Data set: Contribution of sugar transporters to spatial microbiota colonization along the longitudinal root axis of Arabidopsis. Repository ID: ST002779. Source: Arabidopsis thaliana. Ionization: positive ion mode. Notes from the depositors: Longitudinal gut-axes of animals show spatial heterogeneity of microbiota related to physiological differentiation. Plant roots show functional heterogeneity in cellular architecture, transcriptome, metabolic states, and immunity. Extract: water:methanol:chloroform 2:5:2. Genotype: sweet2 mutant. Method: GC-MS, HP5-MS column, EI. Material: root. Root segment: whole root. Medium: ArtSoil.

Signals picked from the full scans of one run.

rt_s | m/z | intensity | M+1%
1243 | 160.0 | 2.4e3 | -
1243 | 161.0 | 2.1e3 | -
1243 | 440.4 | 2.1e3 | 31
1244 | 265.0 | 5.8e3 | -
1244 | 266.0 | 2.2e3 | -
1244 | 341.0 | 1.9e4 | 33
1244 | 267.0 | 1.2e4 | 29
1244 | 369.1 | 1.1e4 | -
1244 | 327.0 | 8.4e3 | 29
1244 | 505.2 | 7.7e3 | 38
1244 | 415.1 | 7.5e3 | -
1244 | 401.0 | 6.7e3 | 39
1244 | 325.0 | 5.3e3 | 35
1244 | 370.1 | 4.6e3 | -
1244 | 279.0 | 4.2e3 | -
1244 | 399.0 | 4.1e3 | 40
1244 | 339.0 | 3.6e3 | -
1244 | 371.1 | 3.2e3 | 27
1244 | 461.0 | 2.8e3 | 45
1244 | 475.0 | 2.7e3 | 34
1244 | 403.0 | 2.6e3 | 31
1244 | 417.0 | 2.4e3 | 45
1244 | 489.1 | 2.3e3 | -
1244 | 503.2 | 2.1e4 | 52
1244 | 358.0 | 4.1e3 | -
1244 | 416.1 | 3.5e3 | -
1244 | 433.1 | 2.8e3 | 27
1251 | 204.1 | 1.2e4 | -
1251 | 361.2 | 7.7e3 | 36
1256 | 169.0 | 4.7e3 | 20
1256 | 361.2 | 1.4e4 | 32
1256 | 271.1 | 3.6e3 | 25
1256 | 196.0 | 3.3e3 | -
1256 | 243.0 | 3.1e3 | 28
1258 | 155.9 | 2.8e3 | -
1259 | 451.1 | 3.8e3 | -
1260 | 361.2 | 8.2e3 | 28
1260 | 312.1 | 3.2e3 | -
1260 | 271.0 | 2.8e3 | 30
1260 | 169.0 | 3.3e3 | -
1260 | 243.1 | 2.3e3 | -
1263 | 197.0 | 3.5e3 | -
1266 | 221.1 | 5.4e3 | -
1266 | 295.1 | 2.6e3 | -
1267 | 84.1 | 4.1e3 | -
1267 | 201.1 | 1.3e4 | -
1267 | 129.0 | 8.8e3 | -
1267 | 111.1 | 8.0e3 | -
1267 | 83.1 | 7.6e3 | -
1267 | 213.1 | 6.5e3 | -
1267 | 95.1 | 6.3e3 | -
1267 | 145.1 | 6.3e3 | -
1267 | 98.1 | 5.7e3 | -
1267 | 85.1 | 5.7e3 | -
1267 | 70.1 | 4.9e3 | -
1267 | 159.0 | 4.3e3 | 19
1267 | 132.0 | 4.1e3 | -
1267 | 82.0 | 3.9e3 | -
1267 | 109.1 | 3.7e3 | -
1267 | 246.1 | 3.4e3 | -
1267 | 156.0 | 3.2e3 | -
1267 | 157.0 | 3.2e3 | -
1267 | 123.0 | 3.0e3 | -
1267 | 215.1 | 2.8e3 | -
1267 | 173.0 | 2.6e3 | -
1267 | 172.0 | 2.6e3 | -
1267 | 325.2 | 2.4e3 | -
1267 | 266.1 | 2.2e3 | -
1267 | 154.0 | 2.1e3 | -
1267 | 341.2 | 9.5e3 | 28
1267 | 97.0 | 8.0e3 | -
1267 | 71.1 | 7.2e3 | -
1267 | 247.1 | 6.5e3 | 22
1267 | 357.3 | 6.4e3 | 31
1267 | 143.0 | 4.3e3 | -
1267 | 139.1 | 3.8e3 | -
1267 | 112.0 | 3.8e3 | -
1267 | 113.0 | 3.7e3 | -
1267 | 202.1 | 3.4e3 | -
1267 | 99.0 | 3.0e3 | -
1267 | 229.1 | 2.8e3 | -
1267 | 170.1 | 2.4e3 | -
1271 | 138.0 | 2.6e3 | -
1271 | 117.0 | 1.1e4 | 14
1271 | 71.1 | 1.1e4 | -
1271 | 83.1 | 1.0e4 | -
1271 | 85.1 | 7.3e3 | -
1271 | 98.0 | 7.0e3 | -
1271 | 70.1 | 6.4e3 | -
1271 | 113.1 | 5.6e3 | -
1271 | 81.1 | 5.4e3 | -
1271 | 231.1 | 5.2e3 | -
1271 | 84.1 | 5.0e3 | -
1271 | 82.0 | 4.6e3 | -
1271 | 172.0 | 4.6e3 | -
1271 | 91.0 | 4.5e3 | -
1271 | 228.1 | 3.7e3 | -
1272 | 201.1 | 1.6e4 | 19
1272 | 341.2 | 1.5e4 | 26
1272 | 69.0 | 1.4e4 | -
1272 | 129.0 | 1.2e4 | -
1272 | 97.1 | 1.1e4 | -
1272 | 357.3 | 1.0e4 | 28
1272 | 213.1 | 8.5e3 | 22
1272 | 145.1 | 7.7e3 | -
1272 | 159.0 | 7.6e3 | 16
1272 | 247.1 | 7.2e3 | 26
1272 | 143.0 | 6.5e3 | 17
1272 | 132.0 | 6.2e3 | -
1272 | 112.1 | 6.0e3 | -
1272 | 139.1 | 5.4e3 | -
1272 | 246.1 | 5.2e3 | -
1272 | 229.1 | 4.7e3 | -
1272 | 109.1 | 4.6e3 | -
1272 | 173.0 | 4.3e3 | -
1272 | 67.0 | 3.8e3 | -
1272 | 170.1 | 3.6e3 | -
1272 | 157.0 | 3.6e3 | -
1272 | 154.1 | 3.3e3 | -
1272 | 497.4 | 3.3e3 | -
1272 | 215.1 | 3.2e3 | -
1272 | 266.2 | 3.2e3 | -
1272 | 171.0 | 3.1e3 | -
1272 | 137.1 | 2.6e3 | -
1272 | 131.0 | 1.2e4 | -
1272 | 95.1 | 7.0e3 | -
1272 | 169.1 | 5.3e3 | -
1272 | 123.1 | 3.3e3 | -
1272 | 125.1 | 2.7e3 | -
1272 | 72.1 | 2.3e3 | -
1273 | 111.1 | 1.3e4 | -
1273 | 324.2 | 3.5e3 | -
1273 | 325.2 | 3.4e3 | 28
1273 | 116.0 | 2.2e3 | -
1273 | 185.1 | 9.7e3 | 19
1273 | 156.0 | 5.7e3 | -
1273 | 99.1 | 4.3e3 | -
1273 | 414.3 | 3.6e3 | 32
1273 | 395.4 | 2.7e3 | 33
1273 | 110.0 | 2.3e3 | -
1277 | 232.1 | 3.2e3 | -
1280 | 332.1 | 3.1e3 | -
1284 | 173.0 | 5.6e3 | 22
1284 | 159.0 | 5.0e3 | 19
1284 | 130.0 | 4.2e3 | -
1284 | 203.0 | 4.0e3 | -
1284 | 231.1 | 3.6e3 | -
1284 | 93.0 | 2.7e3 | -
1284 | 103.0 | 1.9e4 | 13
1284 | 129.0 | 1.7e4 | -
1284 | 218.1 | 1.5e4 | -
1284 | 179.0 | 1.5e4 | 13
1284 | 119.0 | 1.1e4 | 14
1284 | 331.1 | 9.7e3 | -
1284 | 137.0 | 8.9e3 | -
1284 | 189.0 | 7.9e3 | -
1284 | 233.1 | 7.8e3 | 27
1284 | 219.1 | 7.7e3 | -
1284 | 117.0 | 7.5e3 | -
1284 | 105.0 | 6.7e3 | -
1284 | 169.1 | 5.8e3 | -
1284 | 91.0 | 5.1e3 | -
1284 | 157.0 | 4.5e3 | -
1284 | 220.1 | 4.5e3 | -
1284 | 305.1 | 4.2e3 | -
1284 | 229.1 | 4.0e3 | -
1284 | 263.1 | 3.8e3 | 25
1284 | 357.1 | 3.8e3 | 25
1284 | 143.1 | 3.8e3 | -
1284 | 138.0 | 3.6e3 | -
1284 | 89.0 | 3.5e3 | -
1284 | 259.1 | 3.3e3 | 30
1284 | 320.1 | 3.3e3 | -
1284 | 101.0 | 3.2e3 | -
1284 | 107.0 | 2.5e3 | -
1284 | 116.0 | 2.4e3 | -
1284 | 155.0 | 2.4e3 | -
1284 | 245.1 | 2.1e3 | -
1284 | 361.2 | 7.3e3 | 35
1284 | 319.1 | 7.0e3 | -
1284 | 243.1 | 5.0e3 | 29
1284 | 332.1 | 4.4e3 | -
1284 | 139.1 | 3.6e3 | -
1284 | 333.1 | 3.2e3 | 34
1284 | 271.0 | 3.2e3 | -
1284 | 257.1 | 2.8e3 | 30
1284 | 190.0 | 2.1e3 | -
1288 | 403.0 | 2.5e3 | -
1288 | 369.1 | 1.1e4 | -
1288 | 267.0 | 1.1e4 | -
1288 | 327.0 | 8.3e3 | 31
1288 | 415.0 | 7.5e3 | 40
1288 | 265.0 | 5.4e3 | -
1288 | 370.1 | 4.6e3 | -
1288 | 325.0 | 4.4e3 | -
1288 | 339.0 | 3.4e3 | -
1288 | 268.0 | 3.3e3 | -
1288 | 145.0 | 3.3e3 | -
1288 | 206.1 | 2.9e3 | -
1288 | 371.1 | 2.9e3 | 29
